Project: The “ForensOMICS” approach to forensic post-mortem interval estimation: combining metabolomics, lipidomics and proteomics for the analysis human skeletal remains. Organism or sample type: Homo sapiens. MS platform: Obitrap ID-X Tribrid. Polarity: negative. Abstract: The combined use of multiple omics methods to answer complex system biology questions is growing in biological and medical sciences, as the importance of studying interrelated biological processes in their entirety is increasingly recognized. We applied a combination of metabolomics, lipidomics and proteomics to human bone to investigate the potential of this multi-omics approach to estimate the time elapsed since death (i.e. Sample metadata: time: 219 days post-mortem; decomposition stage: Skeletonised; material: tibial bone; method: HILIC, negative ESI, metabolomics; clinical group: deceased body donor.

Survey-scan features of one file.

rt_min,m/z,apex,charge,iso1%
7.12,534.495,3.7e4,-,-
7.12,822.610,3.6e4,-,-
7.12,495.360,3.1e4,-,-
7.12,397.087,2.7e4,-,-
7.14,884.734,5.1e4,1,55
7.14,452.311,5.0e4,-,-
7.14,658.515,3.0e4,-,-
7.14,786.839,2.9e4,-,-
7.14,783.573,2.8e4,-,-
7.14,649.487,2.7e4,-,-
7.15,544.311,1.3e5,1,42
7.15,660.398,1.2e5,-,-
7.15,675.387,9.3e4,-,-
7.15,622.468,6.2e4,1,36
7.15,618.351,5.5e4,-,-
7.15,559.305,4.7e4,-,-
7.15,904.614,4.5e4,-,-
7.15,586.324,3.6e4,-,-
7.15,417.285,3.4e4,-,-
7.15,422.111,3.3e4,-,-
7.15,746.576,3.1e4,-,-
7.15,625.525,3.1e4,-,-
7.15,698.410,3.0e4,-,-
7.15,781.565,3.0e4,-,-
7.16,649.370,7.6e4,-,-
7.16,578.365,4.3e4,-,-
7.16,469.126,4.0e4,-,-
7.16,601.376,3.3e4,-,-
7.16,559.507,3.2e4,-,-
7.16,790.403,3.1e4,-,-
7.16,1150.733,3.0e4,-,-
7.16,568.837,2.7e4,-,-
7.17,451.309,1.4e5,-,-
7.17,590.489,1.3e5,-,-
7.17,782.611,5.4e4,1,67
7.17,634.504,4.9e4,-,-
7.17,770.582,4.7e4,-,-
7.17,463.326,4.4e4,-,-
7.17,793.602,4.4e4,-,-
7.17,687.428,4.0e4,-,-
